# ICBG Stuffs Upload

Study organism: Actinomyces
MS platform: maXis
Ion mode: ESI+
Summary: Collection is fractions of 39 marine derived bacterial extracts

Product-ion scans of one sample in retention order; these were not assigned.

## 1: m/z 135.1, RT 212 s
49.9 57
83.0 64
107.0 83
108.0 32
108.7 51
117.0 100
134.9 66
135.0 45

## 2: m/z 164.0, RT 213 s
98.0 43
100.0 47
114.1 38
116.9 37
118.9 29
121.1 22
122.2 52
125.0 100
128.4 57
134.0 41
134.9 32
136.5 30
138.9 49
143.5 42
153.0 44
156.3 10

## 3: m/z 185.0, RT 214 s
88.9 26
98.0 25
107.0 76
114.5 21
116.0 29
116.9 20
119.0 22
125.0 62
127.0 28
129.0 26
131.0 22
134.0 100
134.9 47
135.9 20
137.0 20
138.9 23
139.0 28
140.0 24
141.0 23
142.0 27
143.0 45
148.9 25
153.0 20
157.0 21
160.7 21
173.0 26
175.0 25
178.9 22

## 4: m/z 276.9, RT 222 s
61.9 23
116.9 22
126.5 35
134.9 20
135.0 28
137.9 23
153.0 23
167.9 29
170.4 21
180.9 28
180.9 28
185.9 33
193.9 26
198.9 100
199.0 34
199.9 24
201.0 22
213.9 22
216.9 36
217.0 24
222.9 33
223.9 31
235.0 89
236.9 25
237.9 23
239.9 38
253.0 24
275.4 24

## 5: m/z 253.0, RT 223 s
134.0 29
139.0 23
141.1 28
153.1 23
157.0 22
164.9 24
173.0 20
180.9 20
183.4 33
183.9 25
197.8 22
198.9 55
199.0 23
200.9 19
201.9 22
204.9 27
209.9 30
210.0 20
212.8 20
213.9 22
214.4 34
216.9 57
217.9 20
235.0 100
235.0 20
235.9 43
236.9 33
253.0 37

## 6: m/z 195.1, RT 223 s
49.0 26
56.4 19
69.6 26
75.5 21
90.5 22
95.0 24
97.1 21
103.9 28
106.1 9
120.5 9
121.0 25
121.0 17
121.2 12
138.1 19
139.0 100
141.0 13
150.5 15
152.9 19
153.0 32
156.0 27
156.5 18
157.0 28
157.1 17
160.4 25
174.0 17
175.0 36
193.0 23
194.9 22

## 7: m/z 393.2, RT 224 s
119.7 15
135.0 17
139.0 31
140.9 21
171.0 30
226.6 18
236.9 24
287.1 24
287.9 26
291.9 24
295.1 12
298.9 31
301.2 20
302.0 15
312.9 28
314.8 24
315.8 20
336.9 18
346.9 21
349.2 17
354.9 19
355.0 15
356.8 18
359.9 16
372.9 23
393.2 100
393.3 17
393.4 22

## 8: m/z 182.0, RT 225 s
81.3 14
81.8 25
88.7 23
88.7 11
98.0 26
99.0 24
107.0 25
116.0 26
116.9 26
118.9 17
120.9 21
125.0 43
127.0 11
128.9 5
134.0 100
134.9 20
136.9 16
143.0 24
148.9 6
149.1 21
157.0 17
159.0 18
175.0 19
175.1 4

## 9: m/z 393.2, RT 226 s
116.1 19
149.0 22
172.1 5
248.9 16
249.0 16
252.9 12
270.9 9
274.9 18
308.9 22
317.8 16
318.9 12
318.9 10
322.4 25
329.9 20
336.9 27
337.9 18
342.8 6
348.9 20
352.9 25
354.9 14
359.5 6
359.9 16
366.9 8
369.5 21
373.0 22
378.9 10
393.2 100

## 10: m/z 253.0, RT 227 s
116.9 20
118.3 18
157.0 17
157.0 17
175.0 35
175.5 18
180.9 37
180.9 17
181.9 16
185.0 16
193.9 17
194.9 20
198.9 100
199.9 22
200.9 28
204.4 24
209.0 21
212.9 20
216.9 68
217.9 17
233.9 24
234.9 81
235.9 50
242.0 16
243.4 16
248.9 18
250.0 16
253.0 25

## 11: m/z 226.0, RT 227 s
79.0 22
81.9 29
102.0 33
105.0 22
111.4 27
118.0 27
121.0 17
123.0 27
133.0 20
135.1 30
139.0 100
152.1 20
155.9 5
157.0 56
166.9 26
167.8 24
169.0 13
175.0 30
175.0 7
185.0 43
187.0 18
201.0 36
201.9 12
203.0 19
219.1 31

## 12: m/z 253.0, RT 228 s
48.8 19
69.8 29
101.2 24
112.5 20
121.0 20
131.9 18
134.9 20
139.0 23
144.0 24
148.0 25
159.1 32
161.0 33
167.9 26
176.9 19
179.9 26
180.9 42
181.9 21
198.9 51
199.9 27
204.9 28
208.9 37
212.9 21
216.9 79
229.6 23
230.9 21
235.0 100
235.9 25
253.0 38

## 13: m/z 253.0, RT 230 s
47.8 20
56.4 17
78.7 20
134.1 19
134.9 16
146.9 13
160.9 18
172.4 16
173.9 15
175.0 15
176.9 14
185.0 15
192.0 17
194.9 21
195.0 15
198.9 42
199.9 15
200.9 16
204.4 19
207.4 19
208.9 15
212.4 18
216.9 31
218.9 19
235.0 100
236.9 14
252.9 24
253.0 16

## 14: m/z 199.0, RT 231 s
45.1 19
58.1 29
61.1 25
72.2 28
100.0 27
107.0 18
109.5 17
114.6 22
119.3 26
121.0 70
121.9 18
123.0 42
123.2 19
125.0 25
133.2 19
134.9 28
136.3 20
139.0 72
141.0 47
149.5 22
157.0 62
158.0 19
159.0 19
175.0 92
176.0 47
176.9 28
177.0 100
196.0 24

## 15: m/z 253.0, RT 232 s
58.7 17
76.0 14
89.2 14
92.1 15
105.1 14
107.0 17
114.8 18
133.9 15
139.0 17
146.1 19
163.0 14
164.1 13
165.5 19
177.9 15
180.9 13
183.9 26
193.0 16
198.9 43
199.9 13
203.0 22
216.9 40
217.9 18
230.9 16
232.9 13
234.9 100
237.0 17
239.4 14
252.9 29

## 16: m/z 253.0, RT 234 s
121.0 14
128.9 16
137.5 19
139.0 13
166.2 11
180.9 11
183.9 13
185.0 11
188.1 11
193.8 15
194.9 14
198.9 21
200.9 12
201.5 17
201.9 11
202.9 15
209.9 14
216.9 35
217.9 11
218.9 19
218.9 20
219.9 12
231.1 11
231.4 11
235.0 100
236.9 16
251.4 14
252.9 25

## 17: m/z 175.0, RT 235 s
52.3 26
61.3 26
76.5 20
79.0 23
107.0 42
107.0 26
107.2 27
116.5 24
119.9 28
121.0 28
125.0 25
127.9 23
131.1 26
134.0 27
134.9 23
139.0 23
139.0 20
140.0 25
141.0 24
143.0 58
155.0 25
157.0 57
158.0 37
158.1 20
159.0 21
163.6 21
172.5 22
175.0 100

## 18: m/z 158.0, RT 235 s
89.0 19
98.0 100
99.6 14
107.0 25
108.0 20
115.1 16
116.0 8
116.0 21
116.3 9
116.7 9
125.0 68
125.2 22
134.0 46
134.9 12
135.0 7
135.9 17
136.1 11
139.0 17
139.0 7
143.5 5
153.9 24

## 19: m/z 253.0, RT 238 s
57.6 33
67.0 37
105.8 47
115.2 44
132.9 33
133.7 42
165.9 36
180.9 44
182.9 40
183.9 35
193.9 50
195.9 41
198.9 74
199.9 40
200.4 34
200.9 34
202.9 38
203.9 42
211.9 47
216.9 95
217.9 34
222.5 36
231.0 33
234.9 100
235.0 39
235.9 53
236.0 37
252.9 45

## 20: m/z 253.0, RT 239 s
47.6 18
70.7 18
99.5 17
101.4 24
134.9 19
157.0 24
160.0 18
160.9 27
168.1 19
176.9 18
177.2 19
182.9 25
190.9 24
192.4 24
194.9 23
195.9 21
198.9 54
199.9 34
203.9 18
208.4 26
214.9 19
216.9 33
217.9 26
234.7 20
234.9 100
236.0 23
239.9 23
252.9 17

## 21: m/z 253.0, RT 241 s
81.6 27
116.9 18
121.0 41
139.0 24
161.4 27
164.0 21
168.9 19
176.9 21
179.9 20
180.9 21
183.9 21
186.9 22
190.9 23
193.0 18
198.9 100
199.9 21
199.9 24
204.0 23
208.4 23
208.9 21
209.2 24
209.7 22
216.9 29
217.9 19
217.9 22
225.9 22
233.0 21
234.9 59

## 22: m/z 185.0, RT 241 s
62.1 15
89.0 16
97.3 23
98.0 22
100.9 18
101.0 21
108.6 22
116.0 53
125.0 21
125.5 15
134.0 100
134.5 22
134.9 19
135.0 16
135.1 11
135.3 11
135.3 9
135.9 16
139.0 16
139.0 17
139.0 20
143.0 17
144.0 11
147.0 24
153.0 18
155.0 14
173.0 20
175.0 13

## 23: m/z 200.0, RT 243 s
49.2 25
52.6 30
59.5 28
97.0 23
99.1 30
116.9 28
121.0 60
122.9 100
130.7 32
139.0 38
139.0 36
139.9 28
140.0 24
141.0 64
142.0 38
144.0 30
155.0 32
156.4 30
157.0 59
158.0 28
159.0 75
160.0 33
174.0 30
175.0 85
176.0 24
177.0 65
191.9 32
197.0 32

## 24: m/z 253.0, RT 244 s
74.1 17
83.7 22
110.9 20
112.9 22
119.0 16
155.5 29
174.1 16
175.0 18
176.4 22
177.9 24
183.9 17
198.9 53
199.9 25
200.9 16
200.9 18
206.4 17
212.9 16
215.4 17
216.5 20
216.9 47
218.9 16
223.9 17
230.9 22
231.4 16
232.9 20
234.9 100
249.6 28
253.0 17

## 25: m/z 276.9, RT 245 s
63.7 30
103.1 28
116.9 19
140.9 20
142.0 19
160.4 21
162.9 21
171.0 21
178.4 24
180.9 25
181.9 23
183.9 22
198.9 66
199.0 22
199.9 26
212.9 32
216.9 28
217.9 22
218.9 16
225.9 22
227.6 22
233.0 28
235.0 100
236.9 16
248.9 19
252.9 16
254.0 19
260.0 19

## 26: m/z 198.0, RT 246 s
51.8 34
90.2 25
95.9 35
104.2 26
111.7 30
116.9 54
121.0 80
122.9 44
123.4 27
127.9 25
128.1 33
130.4 25
134.9 32
136.9 30
138.8 33
138.9 27
139.0 100
141.0 76
145.0 33
151.0 27
153.0 31
157.0 66
159.0 71
165.0 33
166.0 30
175.0 74
176.0 52
177.0 75

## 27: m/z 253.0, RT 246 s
49.4 20
99.0 27
101.7 24
114.1 19
133.9 26
137.1 18
144.7 22
149.5 23
152.9 28
156.7 24
157.0 19
162.3 19
164.0 20
169.9 19
180.9 19
184.9 20
185.9 19
198.9 54
200.9 19
201.9 21
208.9 37
211.9 25
216.9 70
218.9 23
232.3 22
234.9 100
236.9 47
243.5 19

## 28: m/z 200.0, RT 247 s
45.3 25
46.9 28
53.4 33
71.5 25
97.0 23
102.0 27
116.0 32
118.9 26
119.7 29
121.0 76
122.9 57
125.0 26
135.0 22
138.9 21
140.1 27
141.0 89
142.0 34
149.0 27
157.0 100
158.0 29
159.0 27
161.0 27
161.0 29
170.6 26
175.0 46
177.0 29
181.9 29
194.9 28

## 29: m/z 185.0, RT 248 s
50.4 25
88.9 32
98.0 32
98.0 39
98.0 28
107.0 62
114.0 34
116.0 50
117.0 28
117.0 33
121.0 48
125.0 100
126.8 25
127.0 26
133.9 29
134.0 88
134.9 21
135.0 35
137.0 35
139.0 29
140.9 21
143.0 38
144.0 31
144.5 34
148.0 41
153.0 34
164.0 34
166.1 32

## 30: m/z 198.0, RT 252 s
49.9 25
51.4 25
54.8 22
58.6 18
76.1 20
90.9 21
103.4 25
116.9 25
118.9 21
121.0 48
122.9 20
123.0 19
123.9 24
127.0 19
134.9 23
139.0 36
141.0 100
146.0 28
148.9 22
153.0 26
157.0 45
158.0 22
159.0 22
159.2 20
160.9 19
164.9 19
169.0 18
175.0 71
